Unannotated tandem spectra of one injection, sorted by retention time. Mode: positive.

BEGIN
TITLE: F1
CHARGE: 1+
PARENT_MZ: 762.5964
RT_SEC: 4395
# m/e height
183.9774 999
184.9597 65
577.5781 58
744.5370 90
745.7626 143
END

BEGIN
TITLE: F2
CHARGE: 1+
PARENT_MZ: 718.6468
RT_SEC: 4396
# m/e height
324.2700 150
584.6865 179
618.6837 321
644.8563 163
657.7751 177
664.8240 173
674.5129 156
699.7832 348
700.7087 999
701.4634 378
END

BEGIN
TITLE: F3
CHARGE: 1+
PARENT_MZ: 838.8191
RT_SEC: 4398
# m/e height
184.0729 999
266.1467 40
277.9021 44
297.8130 46
462.0149 42
505.3811 51
551.5902 47
732.7026 46
773.5402 52
END

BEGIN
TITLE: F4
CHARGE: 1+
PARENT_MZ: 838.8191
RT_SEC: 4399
# m/e height
386.0658 426
551.5948 402
658.8477 681
761.2819 770
779.5685 906
780.8702 384
791.4800 999
795.7866 360
820.9524 876
821.7202 620
END

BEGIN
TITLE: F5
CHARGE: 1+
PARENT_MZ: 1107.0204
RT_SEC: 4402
# m/e height
395.4523 162
451.5113 228
465.4715 195
479.5748 438
507.5237 256
665.6293 222
833.4336 163
1089.2031 999
1090.0999 182
1091.1047 249
END

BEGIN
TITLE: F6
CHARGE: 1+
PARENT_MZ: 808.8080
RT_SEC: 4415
# m/e height
112.9758 52
157.8964 110
184.0728 999
185.0764 133
259.8177 70
264.2690 84
351.3779 54
559.0242 54
572.5923 58
641.9193 58
END

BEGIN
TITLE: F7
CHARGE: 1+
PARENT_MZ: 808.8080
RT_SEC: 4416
# m/e height
184.0264 931
184.9871 329
629.5916 687
706.3635 330
711.7048 556
750.5968 528
774.4581 314
778.5536 378
791.6254 999
792.9062 349
END

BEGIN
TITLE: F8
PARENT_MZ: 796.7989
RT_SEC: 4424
# m/e height
452.4178 114
480.4840 156
495.8090 377
523.6063 391
537.6699 198
616.7251 272
634.8439 260
655.6519 999
778.6710 292
779.7111 262
END

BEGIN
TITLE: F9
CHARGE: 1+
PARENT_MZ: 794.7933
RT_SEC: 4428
# m/e height
264.2496 260
425.0760 169
451.4692 545
479.4855 540
523.7856 170
601.1234 318
614.7367 999
654.2638 185
752.0011 250
776.7826 228
END

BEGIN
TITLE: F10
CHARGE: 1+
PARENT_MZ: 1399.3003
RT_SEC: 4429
# m/e height
395.4738 272
532.6487 300
654.7532 252
1036.5238 451
1340.5447 268
1345.6193 232
1348.6205 358
1364.5354 345
1382.7574 999
1383.4362 647
END

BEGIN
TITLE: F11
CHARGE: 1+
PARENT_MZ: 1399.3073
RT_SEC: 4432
# m/e height
943.9803 252
1086.1654 193
1146.7108 477
1279.8639 183
1344.4076 188
1357.4192 286
1368.7092 197
1380.9125 292
1381.5266 559
1382.2961 999
END

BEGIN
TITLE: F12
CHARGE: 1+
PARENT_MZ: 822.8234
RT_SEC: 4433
# m/e height
389.3945 184
517.8423 175
523.8105 330
524.5375 364
551.4758 166
552.5200 631
763.5209 348
805.7017 999
806.9291 731
814.6460 220
END

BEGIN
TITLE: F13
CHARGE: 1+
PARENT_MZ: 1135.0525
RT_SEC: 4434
# m/e height
708.1066 287
749.7196 314
875.9487 247
1047.0869 418
1052.2202 317
1078.4176 404
1079.2463 345
1097.2545 288
1117.2106 999
1118.2153 528
END

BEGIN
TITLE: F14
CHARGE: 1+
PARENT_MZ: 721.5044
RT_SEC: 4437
# m/e height
118.0862 53
174.1405 52
184.0729 999
288.2639 50
329.7846 62
413.4359 56
545.5091 55
609.9562 56
620.3989 58
705.2654 50
END

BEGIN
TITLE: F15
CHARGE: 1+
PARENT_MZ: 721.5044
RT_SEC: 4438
# m/e height
184.1241 296
206.1678 296
311.2535 325
479.1229 259
507.7848 526
533.5165 558
581.5350 336
603.7022 362
703.0621 706
703.9733 999
END

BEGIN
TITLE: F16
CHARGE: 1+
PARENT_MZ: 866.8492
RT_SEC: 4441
# m/e height
593.5397 431
622.9984 507
683.6298 776
753.7103 249
777.9532 274
782.7744 207
807.4160 999
808.5692 302
848.7753 559
849.9414 508
END

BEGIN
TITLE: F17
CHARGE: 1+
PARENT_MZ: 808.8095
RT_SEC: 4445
# m/e height
184.0443 433
339.2705 437
367.3743 548
395.4864 759
423.3355 431
451.7474 602
479.4479 999
493.4833 320
507.5674 398
669.1891 291
END

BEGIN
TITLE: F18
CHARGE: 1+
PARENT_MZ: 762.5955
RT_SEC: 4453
# m/e height
183.9995 999
184.9357 76
577.6025 40
743.9949 48
744.7200 102
745.7115 199
END

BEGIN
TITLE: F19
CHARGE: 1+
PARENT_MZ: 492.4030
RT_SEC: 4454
# m/e height
432.3558 44
433.3822 42
434.4495 60
446.4406 84
447.3085 999
474.4146 292
475.4622 42
END

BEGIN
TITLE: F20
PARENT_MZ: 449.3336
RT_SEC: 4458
# m/e height
141.0757 94
289.1236 88
290.2621 101
308.2078 99
309.2816 110
391.1739 118
403.3086 87
404.2220 87
431.3402 999
432.3410 173
END

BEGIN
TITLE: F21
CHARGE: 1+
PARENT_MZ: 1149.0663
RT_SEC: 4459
# m/e height
894.8453 192
989.2394 132
1008.7365 134
1031.0682 165
1079.1644 148
1099.9388 150
1105.0447 146
1131.0244 999
1132.1355 455
1133.7440 246
END

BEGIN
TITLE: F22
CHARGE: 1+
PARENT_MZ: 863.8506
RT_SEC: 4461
# m/e height
578.8159 643
590.5174 452
592.4943 500
722.7217 595
806.6198 626
814.7328 474
820.1074 690
828.8234 548
845.7631 999
846.6173 996
END

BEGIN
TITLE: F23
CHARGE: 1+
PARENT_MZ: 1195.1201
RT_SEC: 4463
# m/e height
308.3001 139
739.8046 147
850.9897 197
938.7517 139
1067.2115 252
1069.4436 253
1142.9291 146
1168.9797 384
1178.4290 999
1179.2765 611
END

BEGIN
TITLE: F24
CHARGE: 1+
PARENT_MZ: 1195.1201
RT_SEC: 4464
# m/e height
849.9821 198
873.8440 211
1042.2748 160
1145.2892 239
1151.2467 365
1159.2065 202
1168.7209 229
1176.7017 257
1177.4456 999
1178.1425 615
END

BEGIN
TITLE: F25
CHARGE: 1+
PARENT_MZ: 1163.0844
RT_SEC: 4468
# m/e height
630.6108 246
721.6400 148
1077.0876 285
1107.2808 264
1122.0778 208
1126.7122 178
1144.5353 275
1145.2788 999
1146.2963 435
1161.1633 158
END

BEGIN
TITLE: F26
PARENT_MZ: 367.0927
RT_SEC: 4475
# m/e height
307.2671 43
308.9838 999
340.0487 389
349.2776 148
END

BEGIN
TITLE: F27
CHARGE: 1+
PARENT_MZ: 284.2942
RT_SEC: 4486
# m/e height
138.0432 62
157.1707 62
224.2317 49
248.2130 623
249.2777 335
266.2544 999
267.2136 601
END

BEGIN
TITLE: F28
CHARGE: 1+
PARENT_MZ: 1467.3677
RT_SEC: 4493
# m/e height
734.8254 268
1412.5823 191
1416.2001 192
1424.4420 256
1432.2454 179
1439.1605 171
1449.3988 246
1450.4476 259
1451.4230 999
1452.1244 212
END

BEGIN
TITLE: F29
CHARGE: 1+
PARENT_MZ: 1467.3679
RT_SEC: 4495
# m/e height
341.3414 102
508.5127 81
932.5334 100
1395.3413 93
1400.7014 149
1402.7598 83
1406.8452 113
1412.3434 89
1450.3026 103
1467.3717 999
END

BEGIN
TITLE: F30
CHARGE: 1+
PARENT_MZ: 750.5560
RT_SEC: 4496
# m/e height
364.4380 334
365.3798 603
390.2419 999
494.7011 237
509.5066 277
609.5763 773
660.6235 461
731.9015 757
732.7277 946
733.6761 368
END

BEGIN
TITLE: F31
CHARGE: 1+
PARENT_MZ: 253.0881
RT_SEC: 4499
# m/e height
97.0881 56
159.1025 63
165.2032 63
175.0292 130
193.1241 292
195.0402 128
209.0907 58
211.0269 632
225.0793 74
235.1951 999
END

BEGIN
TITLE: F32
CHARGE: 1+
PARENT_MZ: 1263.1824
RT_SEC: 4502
# m/e height
257.0718 583
597.7521 537
940.1069 420
1041.9662 437
1176.1471 475
1202.0602 452
1206.2574 976
1229.3861 615
1232.8394 999
1245.1945 564
END

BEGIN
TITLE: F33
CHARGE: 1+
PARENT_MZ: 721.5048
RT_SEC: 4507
# m/e height
514.0883 256
533.3707 263
580.6376 312
591.4254 304
661.6824 279
685.8695 365
702.5635 393
703.5636 999
704.5397 427
713.0580 309
END

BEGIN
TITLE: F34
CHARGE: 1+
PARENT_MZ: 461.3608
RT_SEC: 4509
# m/e height
141.1043 519
155.1488 256
255.1172 192
289.1314 387
303.2021 274
401.2460 208
403.2445 161
405.1619 189
443.3610 999
444.3362 291
END

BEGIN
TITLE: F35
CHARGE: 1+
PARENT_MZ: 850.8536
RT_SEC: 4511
# m/e height
98.1245 284
109.1004 289
169.8270 264
173.7851 292
202.2073 312
381.2070 279
551.5084 373
577.5142 999
674.5865 328
780.9265 262
END

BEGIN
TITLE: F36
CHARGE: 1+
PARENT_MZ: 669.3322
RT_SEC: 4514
# m/e height
295.3009 199
311.2293 876
312.2585 166
340.1026 190
483.2484 180
609.2021 162
609.8433 185
650.7422 330
651.6085 999
652.4362 613
END

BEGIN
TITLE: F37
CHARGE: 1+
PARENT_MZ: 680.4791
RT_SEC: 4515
# m/e height
236.1695 89
428.2527 107
445.4295 76
539.3353 84
620.4249 166
623.3708 156
624.5414 597
650.7620 78
662.4838 999
663.5286 581
END

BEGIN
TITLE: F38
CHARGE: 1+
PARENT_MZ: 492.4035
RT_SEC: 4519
# m/e height
432.3357 44
447.2747 999
474.5217 303
475.4211 84
END

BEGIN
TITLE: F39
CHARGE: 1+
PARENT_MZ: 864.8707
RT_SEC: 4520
# m/e height
396.4296 343
479.5166 505
480.5418 330
508.5929 865
521.6664 281
611.3942 495
807.5914 842
833.8373 231
847.8585 999
848.6428 771
END

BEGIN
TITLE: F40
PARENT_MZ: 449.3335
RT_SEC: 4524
# m/e height
142.1817 440
289.2889 314
290.1583 673
291.1560 964
309.1941 606
391.3853 388
413.5094 302
430.7770 438
431.4781 999
432.3444 607
END

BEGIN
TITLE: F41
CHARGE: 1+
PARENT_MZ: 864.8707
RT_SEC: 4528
# m/e height
339.4215 364
395.4380 568
423.4327 415
507.6049 403
535.6161 385
565.6398 758
591.7173 539
804.7185 510
846.7563 999
847.7515 987
END

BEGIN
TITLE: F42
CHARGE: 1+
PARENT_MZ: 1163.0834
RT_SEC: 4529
# m/e height
935.2058 44
1103.3162 44
1108.9615 36
1117.3560 42
1127.0244 37
1131.4432 34
1144.6735 94
1145.3513 76
1146.2560 56
1163.0973 999
END

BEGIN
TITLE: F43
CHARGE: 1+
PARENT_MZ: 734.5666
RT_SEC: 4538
# m/e height
183.9480 999
END

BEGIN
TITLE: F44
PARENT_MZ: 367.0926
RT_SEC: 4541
# m/e height
95.0856 684
97.1009 789
107.0845 699
123.0820 527
123.1159 649
137.1069 896
197.0589 999
349.2362 813
349.3115 606
349.8826 516
END

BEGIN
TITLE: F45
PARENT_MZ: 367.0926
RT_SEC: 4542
# m/e height
307.1999 77
308.9888 999
340.0446 440
349.1988 199
350.0958 51
END

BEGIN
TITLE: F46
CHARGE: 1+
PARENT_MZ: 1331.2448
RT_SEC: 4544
# m/e height
341.4117 67
407.4624 55
409.4426 64
484.3898 84
504.4727 68
571.6614 55
737.2238 82
968.9921 56
1314.3888 175
1315.2004 999
END

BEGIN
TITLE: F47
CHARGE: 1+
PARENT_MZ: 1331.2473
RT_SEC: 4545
# m/e height
341.3788 999
397.4419 497
599.4677 499
764.0153 569
1274.4906 513
1283.4495 703
1299.3491 547
1312.2506 984
1313.5254 581
1314.6429 558
END

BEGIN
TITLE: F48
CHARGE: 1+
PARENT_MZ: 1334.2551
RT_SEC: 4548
# m/e height
495.5319 140
835.9994 103
1078.1464 142
1232.3011 90
1258.3472 196
1273.2087 119
1290.4751 120
1298.6670 139
1316.8005 125
1317.4144 999
END

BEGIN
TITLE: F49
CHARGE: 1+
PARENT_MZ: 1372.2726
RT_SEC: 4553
# m/e height
950.8944 260
1195.2466 262
1313.4492 424
1315.5405 524
1316.6587 443
1317.4882 341
1328.5011 488
1343.4337 306
1354.6422 241
1355.9028 999
END

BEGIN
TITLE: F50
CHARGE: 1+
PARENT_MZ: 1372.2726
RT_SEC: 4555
# m/e height
471.4205 644
994.0389 535
1138.9698 512
1310.5198 613
1314.4955 828
1336.7301 611
1337.5815 662
1354.4915 833
1356.6798 710
1362.4070 999
END

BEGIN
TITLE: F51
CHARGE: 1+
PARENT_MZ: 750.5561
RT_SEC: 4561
# m/e height
364.2988 544
365.2812 362
387.0230 409
390.3758 999
609.6438 556
690.6150 164
692.2692 166
707.6914 268
732.7209 596
733.4866 202
END

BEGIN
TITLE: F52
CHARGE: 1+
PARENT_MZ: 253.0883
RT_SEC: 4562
# m/e height
123.1498 106
151.1686 118
168.9866 207
193.0748 428
194.2126 104
195.1835 237
211.0791 999
235.2291 905
236.2256 172
244.0653 82
END

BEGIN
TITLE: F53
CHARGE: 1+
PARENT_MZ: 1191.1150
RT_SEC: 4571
# m/e height
516.3725 285
777.6025 298
889.8844 422
1090.5879 356
1103.2662 481
1130.9260 480
1134.2659 295
1147.3512 999
1149.2238 676
1173.0581 965
END

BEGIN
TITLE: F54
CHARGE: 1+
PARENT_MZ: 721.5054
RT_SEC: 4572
# m/e height
184.0590 640
533.3481 264
580.5105 378
591.3657 323
633.3844 531
661.3834 511
685.4196 543
702.6724 489
703.5992 999
704.6085 416
END

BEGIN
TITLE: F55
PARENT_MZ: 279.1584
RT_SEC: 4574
# m/e height
119.0715 138
128.9591 64
149.0440 110
167.0566 193
173.1178 159
221.0236 193
243.2714 140
261.1645 999
END

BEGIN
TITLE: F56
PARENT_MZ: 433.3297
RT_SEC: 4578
# m/e height
98.9841 999
208.9526 189
210.9497 249
320.9186 53
END

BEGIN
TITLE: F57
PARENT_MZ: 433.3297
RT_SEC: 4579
# m/e height
208.9247 71
210.9941 119
318.8865 142
320.8683 999
321.9109 92
322.8884 701
373.3236 48
415.2856 128
416.3565 58
END

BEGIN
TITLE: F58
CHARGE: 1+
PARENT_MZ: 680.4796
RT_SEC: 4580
# m/e height
603.3889 127
604.6136 118
606.4350 174
618.4568 111
620.5342 137
624.5039 619
658.0323 126
662.4860 999
663.4319 243
671.4530 148
END

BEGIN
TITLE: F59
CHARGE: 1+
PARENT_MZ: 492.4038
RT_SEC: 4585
# m/e height
394.8427 41
432.3746 66
434.1339 89
439.2669 43
446.7925 53
447.4597 999
474.4069 218
475.5187 116
483.7255 44
END

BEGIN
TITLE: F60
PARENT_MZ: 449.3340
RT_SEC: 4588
# m/e height
142.1280 122
290.2099 178
291.1328 288
309.2380 126
389.2132 174
390.1491 117
413.2936 140
431.3828 999
432.4108 226
440.7940 95
END

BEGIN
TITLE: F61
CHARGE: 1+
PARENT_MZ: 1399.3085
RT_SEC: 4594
# m/e height
341.0543 60
622.6520 70
1022.9512 129
1049.4695 64
1160.5034 69
1329.7560 61
1340.6805 119
1383.4392 142
1384.3041 999
1385.7395 98
END

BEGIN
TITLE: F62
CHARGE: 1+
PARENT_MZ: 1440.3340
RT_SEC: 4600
# m/e height
535.6357 651
1180.5804 999
1316.3907 861
1373.6973 451
1379.0648 440
1386.5078 543
1392.5491 742
1405.5867 436
1423.3239 659
1424.5027 537
END

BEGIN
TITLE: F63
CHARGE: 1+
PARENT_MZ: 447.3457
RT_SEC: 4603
# m/e height
99.1120 99
141.0683 588
149.0551 46
289.0649 999
307.2320 323
429.3759 66
END

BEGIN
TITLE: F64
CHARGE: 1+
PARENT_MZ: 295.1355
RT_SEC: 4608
# m/e height
149.1362 114
207.1309 106
235.0675 191
237.1179 192
249.2194 186
253.2142 143
259.1725 265
267.2782 123
277.1867 999
278.2266 178
END

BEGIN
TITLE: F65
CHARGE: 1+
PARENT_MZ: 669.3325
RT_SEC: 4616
# m/e height
283.2706 999
295.2628 276
297.2877 170
311.2383 785
312.3034 557
481.3732 175
551.0297 360
650.6700 628
651.5767 996
652.3549 720
END

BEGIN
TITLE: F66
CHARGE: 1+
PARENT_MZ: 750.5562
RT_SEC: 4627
# m/e height
361.3350 231
364.2179 399
365.2382 342
366.2860 168
390.2448 999
609.5689 676
690.4320 176
707.5201 339
732.0349 334
732.6659 449
END

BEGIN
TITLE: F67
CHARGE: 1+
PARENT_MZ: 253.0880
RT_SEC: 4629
# m/e height
169.0687 130
175.0031 136
193.0603 635
195.1085 458
196.1959 138
207.2466 359
211.0284 999
217.1305 358
235.1691 845
236.2444 189
END

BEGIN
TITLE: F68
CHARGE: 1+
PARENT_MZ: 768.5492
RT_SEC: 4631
# m/e height
627.5873 999
709.6875 128
724.6218 60
725.6271 120
750.5837 109
768.5441 562
END

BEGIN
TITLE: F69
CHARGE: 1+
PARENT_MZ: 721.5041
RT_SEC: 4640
# m/e height
184.1207 127
269.3281 153
351.3040 131
580.6000 244
591.4023 167
606.0233 158
623.6350 159
661.5341 577
702.8950 531
703.7986 999
END

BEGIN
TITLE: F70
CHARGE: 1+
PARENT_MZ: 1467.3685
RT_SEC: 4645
# m/e height
347.2646 132
759.6043 165
816.8687 97
919.1072 92
1295.0028 94
1409.1783 255
1417.7578 115
1421.5807 109
1424.5585 140
1451.3450 999
END

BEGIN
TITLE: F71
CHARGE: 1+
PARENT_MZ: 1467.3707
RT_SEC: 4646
# m/e height
365.3643 351
487.3578 348
616.1419 330
806.7877 444
1196.3076 518
1403.6667 441
1411.6681 370
1445.8175 389
1448.4003 754
1450.1005 999
END

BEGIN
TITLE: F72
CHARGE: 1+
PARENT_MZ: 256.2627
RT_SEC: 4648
# m/e height
181.1345 80
196.1476 206
197.0260 126
210.2163 216
214.0553 324
215.1702 96
220.2145 223
224.2807 98
238.2523 999
239.1685 296
END

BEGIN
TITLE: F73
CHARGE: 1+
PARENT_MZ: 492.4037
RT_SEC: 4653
# m/e height
447.2458 999
448.0790 55
474.3130 253
475.4713 84
END

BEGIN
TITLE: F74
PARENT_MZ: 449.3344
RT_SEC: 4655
# m/e height
141.1244 153
142.1666 130
290.2197 221
291.1842 177
309.1046 120
361.2462 177
389.2344 201
413.2502 114
431.3937 999
432.2606 224
END

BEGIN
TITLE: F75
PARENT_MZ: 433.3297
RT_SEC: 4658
# m/e height
98.9841 999
208.9528 198
210.9498 251
END

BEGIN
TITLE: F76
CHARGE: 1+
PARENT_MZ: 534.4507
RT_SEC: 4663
# m/e height
429.3589 103
473.9262 194
474.8358 145
476.3394 94
492.4280 140
498.2605 174
516.5258 691
517.4050 773
525.7438 183
534.4554 999
END

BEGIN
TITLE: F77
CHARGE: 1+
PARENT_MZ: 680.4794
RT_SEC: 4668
# m/e height
346.0040 112
592.4891 150
595.3413 119
603.3484 120
606.2642 159
624.5336 676
644.9346 151
662.0593 488
662.7763 999
663.6603 335
END

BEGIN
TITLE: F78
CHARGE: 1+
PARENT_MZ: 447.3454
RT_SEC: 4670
# m/e height
99.0917 111
141.0571 726
289.0589 999
307.1682 311
429.3167 64
END

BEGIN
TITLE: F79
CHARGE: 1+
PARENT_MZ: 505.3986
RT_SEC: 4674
# m/e height
269.1503 91
411.0703 89
417.3779 112
445.3849 136
447.3216 128
469.5643 187
477.7141 91
487.3486 999
488.4331 232
496.6633 130
END

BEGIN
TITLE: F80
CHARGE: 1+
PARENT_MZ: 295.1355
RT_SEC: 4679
# m/e height
95.0853 874
109.1009 999
123.0803 972
123.1168 635
149.1320 803
178.9717 773
180.9162 881
207.0986 994
277.1627 565
277.2079 928
END

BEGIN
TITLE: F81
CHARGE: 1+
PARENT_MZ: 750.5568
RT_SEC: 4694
# m/e height
361.3377 191
364.3105 468
365.2869 264
387.3473 217
390.2879 907
609.6327 999
665.4252 149
707.5702 343
731.8622 180
732.6788 586
END

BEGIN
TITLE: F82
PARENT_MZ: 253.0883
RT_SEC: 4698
# m/e height
161.1200 86
169.0464 72
181.1712 70
193.0190 319
194.9976 207
207.0922 105
211.0621 825
217.1535 332
235.1469 999
236.1420 115
END

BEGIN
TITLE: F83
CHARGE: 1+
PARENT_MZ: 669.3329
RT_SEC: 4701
# m/e height
283.1980 699
311.3134 999
312.2542 290
550.8337 284
595.4289 250
609.6045 199
610.9695 330
650.7427 632
651.5764 573
652.3414 233
END

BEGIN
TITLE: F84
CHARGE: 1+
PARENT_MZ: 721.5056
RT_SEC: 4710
# m/e height
184.0751 394
433.2555 372
563.7731 394
575.2604 334
580.6395 640
623.4653 436
636.2177 615
661.4214 999
702.9796 543
703.6470 649
END

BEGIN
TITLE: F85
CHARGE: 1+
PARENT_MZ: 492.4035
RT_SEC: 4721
# m/e height
270.1400 69
404.4465 58
407.0200 106
429.3827 52
432.3900 108
434.3619 57
447.3491 999
456.1825 60
474.3794 422
475.3621 178
END

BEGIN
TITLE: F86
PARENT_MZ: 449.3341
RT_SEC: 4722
# m/e height
141.0993 116
142.0531 161
290.2539 208
291.2188 207
309.1508 99
361.2890 129
389.4175 213
391.3995 134
431.4471 999
432.3590 204
END

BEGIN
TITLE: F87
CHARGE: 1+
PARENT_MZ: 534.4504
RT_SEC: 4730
# m/e height
404.1884 78
446.3107 191
474.5032 423
476.3592 205
490.4391 80
498.5125 178
499.3429 155
516.4012 999
517.3349 641
525.7802 174
END

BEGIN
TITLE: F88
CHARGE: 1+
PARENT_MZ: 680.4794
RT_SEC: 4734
# m/e height
384.0229 147
559.8114 99
595.2026 267
620.4032 238
623.4464 114
624.5654 452
636.3896 107
662.5027 999
663.4961 329
674.6484 131
END

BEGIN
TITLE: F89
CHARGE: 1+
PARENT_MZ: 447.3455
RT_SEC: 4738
# m/e height
141.0583 546
289.1325 999
307.1982 168
429.3771 163
END

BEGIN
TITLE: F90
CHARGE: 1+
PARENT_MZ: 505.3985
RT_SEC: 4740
# m/e height
403.3322 71
420.2721 60
431.3116 84
445.3265 189
447.4424 119
463.3051 116
470.3312 65
487.3999 999
488.4967 149
496.8864 70
END

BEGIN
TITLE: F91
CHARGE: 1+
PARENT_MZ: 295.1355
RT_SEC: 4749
# m/e height
137.1429 126
207.1897 155
221.2190 141
235.1466 255
237.1611 136
249.2243 147
253.3118 96
259.3116 191
263.3069 97
277.1854 999
END

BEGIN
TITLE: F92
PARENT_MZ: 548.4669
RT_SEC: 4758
# m/e height
264.3247 384
305.1182 139
306.1281 186
341.3608 208
475.4388 590
490.3917 140
518.5581 119
530.5107 999
531.6148 865
540.0559 444
END

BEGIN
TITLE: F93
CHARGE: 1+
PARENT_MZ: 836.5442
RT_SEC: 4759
# m/e height
184.0226 105
552.3090 400
553.4916 113
651.6069 999
695.6659 159
738.7852 179
751.6698 134
777.7604 466
793.5594 161
827.8643 110
END

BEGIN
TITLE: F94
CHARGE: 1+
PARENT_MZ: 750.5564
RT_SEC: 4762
# m/e height
361.2629 320
364.3654 395
365.2995 395
390.3286 909
609.6406 999
652.7340 245
690.5123 246
705.7272 221
707.4972 813
732.6104 723
END

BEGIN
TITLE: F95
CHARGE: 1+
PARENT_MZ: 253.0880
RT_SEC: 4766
# m/e height
123.1482 159
139.1458 137
149.1020 106
177.0552 137
193.0560 371
195.0138 180
207.0411 236
209.0776 136
211.0226 928
235.2352 999
END

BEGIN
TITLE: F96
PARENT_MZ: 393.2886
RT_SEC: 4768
# m/e height
239.2396 171
287.1071 129
305.2424 139
333.2350 326
335.0932 179
347.2538 125
365.4139 98
375.3376 999
376.2511 182
383.7742 151
END

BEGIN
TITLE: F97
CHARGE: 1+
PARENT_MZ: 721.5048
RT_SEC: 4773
# m/e height
181.0894 232
184.0191 202
533.3347 354
623.6064 321
636.0042 179
647.4076 243
661.3680 300
663.4879 340
703.1731 999
704.0857 286
END

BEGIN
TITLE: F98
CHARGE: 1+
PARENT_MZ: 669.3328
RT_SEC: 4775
# m/e height
283.2245 826
295.2341 446
311.2436 999
550.7633 410
609.5695 491
610.8577 947
634.4096 251
650.5282 855
651.6225 430
652.3489 807
END

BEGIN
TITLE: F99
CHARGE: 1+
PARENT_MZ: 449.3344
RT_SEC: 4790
# m/e height
142.1102 177
289.9926 193
291.0345 116
309.2732 121
364.3405 111
389.1678 328
391.2896 231
431.3450 999
432.3654 315
433.2620 131
END

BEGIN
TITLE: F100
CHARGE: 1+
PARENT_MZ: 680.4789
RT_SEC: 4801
# m/e height
396.2804 189
548.0024 208
566.4938 219
617.3299 252
620.2969 579
622.4979 345
624.2499 999
642.4454 193
662.3149 907
663.3267 946
END

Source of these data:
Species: Mus musculus
Mass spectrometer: LTQ Orbitrap Velos
Study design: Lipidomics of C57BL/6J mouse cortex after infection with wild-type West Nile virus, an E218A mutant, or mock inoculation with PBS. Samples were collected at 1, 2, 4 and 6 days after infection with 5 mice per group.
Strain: C57BL/6J
Material: brain cortex
Extract: MPLEx chloroform/methanol, lipid phase
Treatment: West Nile virus E218A mutant
Method: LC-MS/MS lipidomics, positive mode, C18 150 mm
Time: 1 days
Project: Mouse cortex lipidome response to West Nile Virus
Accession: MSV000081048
